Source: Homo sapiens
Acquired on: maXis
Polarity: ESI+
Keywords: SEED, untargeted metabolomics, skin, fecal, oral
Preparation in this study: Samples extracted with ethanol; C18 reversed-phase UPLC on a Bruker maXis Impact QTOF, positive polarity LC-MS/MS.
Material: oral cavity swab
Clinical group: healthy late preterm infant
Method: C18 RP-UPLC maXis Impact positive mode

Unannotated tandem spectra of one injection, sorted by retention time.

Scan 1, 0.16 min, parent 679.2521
mz:
337.1056 338.1086 365.1367 366.1401 367.1360
relative abundance:
50 9 100 21 3

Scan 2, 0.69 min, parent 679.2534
mz:
337.1048 338.1068 339.1109 365.1364 366.1392 367.1416
relative abundance:
57 10 2 100 21 4

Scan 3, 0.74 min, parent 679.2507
mz:
337.1048 338.1072 365.1359 366.1398 367.1411
relative abundance:
58 10 100 21 2

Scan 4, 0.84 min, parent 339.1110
mz:
105.0335 163.0769 207.0546 215.0223 285.0683 337.0434 337.1047 339.1115
relative abundance:
60 38 8 7 7 5 100 7

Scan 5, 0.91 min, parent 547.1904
mz:
233.0786 337.1046 338.1094 339.1110 365.1373
relative abundance:
12 100 21 3 3

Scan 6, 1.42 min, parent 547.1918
mz:
233.0787 337.1043 338.1079 339.1093 407.0533
relative abundance:
10 100 23 2 2

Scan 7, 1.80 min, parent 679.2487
mz:
337.1038 338.1057 365.1351 366.1390 367.1425
relative abundance:
55 12 100 26 3

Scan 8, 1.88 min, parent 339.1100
mz:
105.0322 149.0570 160.9902 163.0741 238.9991 337.1029
relative abundance:
60 4 4 31 5 100

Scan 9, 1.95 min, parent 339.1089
mz:
105.0327 149.0574 151.0401 163.0743 197.0122 199.0243 215.0186 217.0362 229.0735 235.0493 337.1035
relative abundance:
36 4 4 30 6 6 10 4 4 10 100

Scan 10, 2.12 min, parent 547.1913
mz:
233.0767 303.0860 337.1033 338.1070 339.1097
relative abundance:
11 3 100 21 3

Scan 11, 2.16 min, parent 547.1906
mz:
233.0777 303.0851 337.1023 338.1071 339.1075
relative abundance:
14 4 100 19 2

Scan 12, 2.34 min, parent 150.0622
mz:
77.0381 95.0478 105.0326 106.0376 150.0591
relative abundance:
22 28 100 11 3

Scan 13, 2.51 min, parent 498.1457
mz:
115.0366 133.0471 153.0538 154.0597 167.0684 170.0565 185.0794 186.0828 194.0559 197.0786 209.0791 227.0890 251.0893 251.1254 259.0642 268.0681 317.0811 403.0912
relative abundance:
5 4 15 6 4 5 100 10 7 8 7 10 3 4 3 3 3 5

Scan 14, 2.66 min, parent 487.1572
mz:
209.0763 210.0806 226.0239 261.0643 301.0705 302.0744 303.0679
relative abundance:
39 3 2 2 100 18 5

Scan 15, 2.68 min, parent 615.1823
mz:
261.0621 301.0714 302.0723 337.1019 338.1043 339.1104
relative abundance:
2 12 2 100 19 3

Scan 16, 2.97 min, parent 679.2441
mz:
337.1020 338.1031 365.1333 366.0904 366.1352 367.1392
relative abundance:
51 11 100 2 23 4

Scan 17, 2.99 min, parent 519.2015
mz:
85.0275 97.0254 99.0418 103.0383 109.0277 127.0381 145.0481 163.0718 167.0691 181.0849 195.0994 213.1101 249.0623 271.1122 272.1152 303.1218 321.1314 337.1037
relative abundance:
14 8 16 34 8 80 42 37 51 16 42 77 14 100 12 9 9 14

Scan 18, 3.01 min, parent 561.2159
mz:
213.0415 231.0518 232.0560 249.0623 250.0663 305.0878 311.1461 337.1014 387.1291 388.1330 389.1361 405.1393
relative abundance:
10 48 3 82 9 3 2 13 100 19 5 4

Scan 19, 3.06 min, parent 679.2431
mz:
163.0725 337.1015 338.1045 363.1405 365.1324 366.1344 367.1395 367.1710 443.2275
relative abundance:
2 59 8 2 100 25 4 4 7

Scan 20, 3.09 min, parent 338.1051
mz:
105.0324 163.0751 165.0894 178.9941 197.0090 215.0176 215.0547 217.0758 233.0624 235.0876 285.0595 338.1056
relative abundance:
39 12 13 14 13 12 17 22 13 13 15 100

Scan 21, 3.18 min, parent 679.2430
mz:
181.0463 337.1018 338.1027 365.1316 366.1371 367.1349 367.1724
relative abundance:
2 54 11 100 23 3 3

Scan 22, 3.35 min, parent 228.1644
mz:
71.0484 81.0692 85.0636 93.0681 95.0844 97.0633 99.0421 105.0317 105.0681 107.0838 109.0629 109.0992 119.0845 121.0999 123.0789 133.1005 149.0565 151.1100
relative abundance:
19 27 27 22 30 32 21 49 34 25 26 100 18 23 71 29 25 81

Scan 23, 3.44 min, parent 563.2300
mz:
227.0569 245.0669 247.0915 263.0771 264.0802 301.0922 302.0974 319.1030 320.1062 321.1069 337.1032 563.2289
relative abundance:
3 14 9 22 2 36 4 100 13 3 5 6

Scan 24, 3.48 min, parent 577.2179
mz:
151.0366 181.0495 233.0747 261.1066 262.1069 263.1219 265.1365 267.1533 291.1177 292.1186 307.1485 308.1567 337.1003 337.1631 338.1043 365.1314 366.1334 577.2183
relative abundance:
16 4 7 27 4 14 32 44 9 4 21 4 100 4 16 55 9 61

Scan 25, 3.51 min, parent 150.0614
mz:
77.0372 78.0404 95.0474 105.0341 106.0423
relative abundance:
21 3 28 100 9

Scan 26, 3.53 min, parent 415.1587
mz:
167.0682 171.0298 173.0584 189.0402 190.0587 205.0843 209.0479 217.0835 227.0567 228.0607 245.0670 246.0706 263.0771 264.0808 281.0868 315.0833 415.1584
relative abundance:
3 3 5 3 2 4 5 3 29 2 90 9 100 9 6 3 7

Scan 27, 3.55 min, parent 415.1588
mz:
189.0417 209.0457 227.0563 228.0604 245.0665 246.0709 263.0768 264.0808 281.0870 415.1588
relative abundance:
4 4 28 3 93 10 100 9 5 8

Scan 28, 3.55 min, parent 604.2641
mz:
227.0562 245.0665 246.0702 263.0771 264.0807 281.0875 415.1588 416.1614 417.1629 433.1696
relative abundance:
8 33 3 74 8 5 100 20 5 6

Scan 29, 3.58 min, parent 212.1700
mz:
77.0376 81.0676 91.0529 93.0681 95.0482 95.0841 105.0315 105.0691 106.0351 107.0845 109.0995 119.0818 123.0792 133.0992 135.1155 137.0949 149.0574 151.1104
relative abundance:
10 21 10 10 13 19 100 19 12 27 78 13 23 12 21 20 64 20

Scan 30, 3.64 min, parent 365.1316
mz:
81.0696 98.9746 105.0309 123.0782 149.0572 151.0364 209.0783 215.0206 233.0915 247.0988 267.0472 275.1118 285.0623 301.0917 345.1736 349.1888 363.1834 365.1329
relative abundance:
7 6 12 9 9 6 6 7 14 6 8 7 6 9 23 6 44 100

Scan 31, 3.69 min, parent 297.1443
mz:
105.0315 105.0688 107.0471 107.0853 109.0995 125.0948 133.0630 135.0796 149.0596 149.0941 153.0860 160.9885 178.9988 197.0092 215.0202 216.0238 267.0506 285.0605
relative abundance:
33 7 28 8 6 8 57 12 9 7 7 17 30 68 100 10 6 14

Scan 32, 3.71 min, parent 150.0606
mz:
77.0371 95.0472 96.0506 105.0328 106.0361
relative abundance:
22 27 2 100 8

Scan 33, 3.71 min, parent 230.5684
mz:
77.0374 95.0471 105.0318 106.0351 116.9993 118.9997 145.0144 149.0573 150.0602 160.9890 163.0257 178.9990 180.0023 181.0348 197.0091 198.0117 215.0195 216.0231
relative abundance:
8 13 100 10 2 3 3 57 10 14 5 29 2 3 50 4 73 6

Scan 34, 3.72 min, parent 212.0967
mz:
77.0372 95.0473 105.0319 106.0353 149.0574 150.0605
relative abundance:
7 9 100 10 54 6

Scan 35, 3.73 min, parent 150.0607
mz:
77.0370 95.0473 96.0501 105.0331 106.0366
relative abundance:
24 29 2 100 8

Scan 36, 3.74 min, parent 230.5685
mz:
77.0375 95.0470 105.0321 106.0351 116.9995 118.9993 145.0151 149.0574 150.0608 160.9888 163.0254 178.9993 180.0016 181.0365 197.0093 198.0131 215.0196 216.0226
relative abundance:
7 12 100 10 3 3 3 50 6 15 6 31 3 4 56 4 74 6

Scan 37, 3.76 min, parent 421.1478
mz:
105.0324 149.0574 150.0607 180.9881 181.0467 197.0100 199.0604 211.0626 211.0926 215.0198 217.0726 229.0721 230.0745 247.0823 248.0838 267.0524 285.0593 421.1502
relative abundance:
10 52 3 3 3 4 3 8 8 8 4 42 4 100 6 4 3 15

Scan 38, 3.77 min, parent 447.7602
mz:
89.0576 105.0329 124.0803 133.0844 144.0748 149.0582 177.1110 181.0513 207.0529 215.0241 233.0760 234.0789 235.0833 247.0798 251.0747 277.0927 283.0216 425.2149
relative abundance:
93 30 18 100 25 25 32 21 29 18 76 53 51 21 19 21 17 17

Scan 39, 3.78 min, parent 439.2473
mz:
89.0568 105.0316 133.0842 149.0566 150.9820 177.1095 181.0490 195.0056 212.9830 215.0206 231.0963 233.0752 234.0785 238.9961 267.0522 283.0212 285.0594 437.2415
relative abundance:
11 9 8 8 4 4 5 4 4 3 10 100 2 9 3 15 4 18

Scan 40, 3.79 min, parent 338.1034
mz:
105.0315 105.0670 123.0781 135.0762 181.0384 197.0089 215.0208 230.0680 267.0496 271.0581 281.0439 285.0646 299.0536 301.0898 319.1842 321.2066 336.1862 338.1041
relative abundance:
100 21 24 28 22 51 72 22 55 27 31 39 44 23 22 29 25 79

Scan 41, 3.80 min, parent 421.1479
mz:
105.0322 149.0581 180.9866 181.0460 197.0071 211.0596 211.0960 215.0184 229.0724 229.9827 247.0817 248.0856 267.0507 285.0578 301.0935 419.1962 419.2356 421.1508
relative abundance:
26 35 6 8 6 9 10 9 53 6 100 7 11 9 10 11 8 22

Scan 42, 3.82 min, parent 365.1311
mz:
93.0689 105.0324 123.0807 149.0556 163.1077 167.0670 215.0195 233.1121 243.0902 251.1221 252.1270 285.0617 291.1526 293.1336 347.1797 349.1919 350.1939 365.1312
relative abundance:
8 10 11 10 11 14 18 16 8 100 10 11 10 17 8 65 9 88

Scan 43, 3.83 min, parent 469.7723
mz:
89.0571 131.0849 133.0845 144.0727 149.0575 151.0360 177.1110 207.0503 215.0191 233.0741 261.1039 262.1113 275.0774 285.0632 447.2271 449.2413 467.2557 468.2527
relative abundance:
60 21 78 15 30 13 34 18 14 48 100 28 13 15 14 19 95 20

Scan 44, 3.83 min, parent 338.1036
mz:
95.0858 98.9726 105.0317 125.0956 137.0583 137.0951 151.0383 165.0888 179.0008 197.0108 215.0197 221.0736 263.0833 285.0610 321.1611 335.1824 336.1809 338.1041
relative abundance:
22 24 78 22 30 23 27 32 55 100 92 52 25 60 21 41 54 71

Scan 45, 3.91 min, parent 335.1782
mz:
81.0703 93.0670 95.0482 105.0318 106.0351 123.0801 149.0582 150.0606 160.9892 178.9984 197.0083 215.0190 223.0238 267.0484 285.0599 295.0410 333.1600 335.1787
relative abundance:
3 2 2 27 10 3 85 44 5 10 16 19 2 5 4 2 7 100

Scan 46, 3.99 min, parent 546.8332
mz:
89.0581 102.0666 124.0791 133.0841 177.1100 233.0762 277.0918 335.1785 337.1000 338.1021 339.1054 545.2818
relative abundance:
9 3 3 16 6 16 2 3 100 17 2 2

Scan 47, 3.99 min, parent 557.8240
mz:
87.0412 89.0574 124.0808 133.0841 144.0758 149.0602 166.0875 177.1101 221.1381 233.0739 241.0722 259.0827 277.0926 295.1002 337.0989 347.1396 555.1817 556.1880
relative abundance:
12 46 10 100 29 16 15 42 12 10 21 52 97 11 13 13 38 14

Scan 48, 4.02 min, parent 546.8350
mz:
133.0834 233.0745 335.1770 337.1000 338.1034 339.1043 365.1294
relative abundance:
2 14 4 100 16 2 2

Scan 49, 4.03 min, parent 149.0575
mz:
77.0378 95.0477 103.0512 105.0337 106.0384 149.0575
relative abundance:
27 31 3 100 10 21

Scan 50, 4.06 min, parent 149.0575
mz:
77.0370 95.0474 96.0519 105.0338 106.0356 149.0571
relative abundance:
26 35 5 100 6 15

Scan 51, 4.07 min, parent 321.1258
mz:
97.0626 105.0330 107.0489 107.0843 125.0947 165.0868 215.0211 305.1660 306.2040 319.1470 321.1260
relative abundance:
8 6 8 6 5 6 10 6 6 8 100

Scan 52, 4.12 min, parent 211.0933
mz:
77.0381 95.0481 105.0318 106.0361 149.0570 150.0615
relative abundance:
5 11 100 5 49 4

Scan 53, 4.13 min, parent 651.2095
mz:
337.0995 338.1023 339.1056 648.3543 648.8555 649.3546
relative abundance:
100 18 2 16 10 5

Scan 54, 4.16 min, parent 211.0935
mz:
77.0371 91.0521 95.0471 105.0318 106.0345 149.0572 150.0613
relative abundance:
7 3 12 100 5 51 4

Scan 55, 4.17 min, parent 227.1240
mz:
79.0525 81.0674 91.0519 93.0679 95.0471 95.0826 105.0327 107.0829 117.0682 119.0464 119.0832 121.0640 121.0983 135.0763 135.1141 145.0988 149.0577 163.1100
relative abundance:
22 18 16 39 23 27 100 21 17 11 13 11 17 8 18 13 56 22

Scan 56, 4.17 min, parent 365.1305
mz:
91.0544 99.0408 105.0334 109.0624 111.0796 119.0849 125.0572 125.0929 137.0930 141.0888 149.0552 163.0741 171.1130 197.0119 215.0194 349.1894 363.1766 365.1313
relative abundance:
8 6 10 8 6 7 11 9 10 6 12 6 6 10 16 9 30 100

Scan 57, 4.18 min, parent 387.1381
mz:
107.0831 125.0931 167.0689 191.0701 195.0603 215.0206 227.1234 231.0795 234.0642 245.1383 277.0850 291.0959 293.0768 294.0848 305.0785 307.0910 319.0968 337.1023
relative abundance:
26 32 100 36 41 36 36 26 27 28 32 26 34 36 35 32 30 42

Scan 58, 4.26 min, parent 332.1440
mz:
105.0313 106.0357 125.0566 127.1100 149.0570 150.0604 209.1131
relative abundance:
24 2 4 2 100 9 7

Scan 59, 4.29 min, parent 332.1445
mz:
105.0315 106.0353 125.0575 149.0573 150.0600 209.1146
relative abundance:
26 2 3 100 10 5

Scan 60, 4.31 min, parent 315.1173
mz:
105.0314 106.0343 149.0570 150.0606
relative abundance:
44 3 100 10
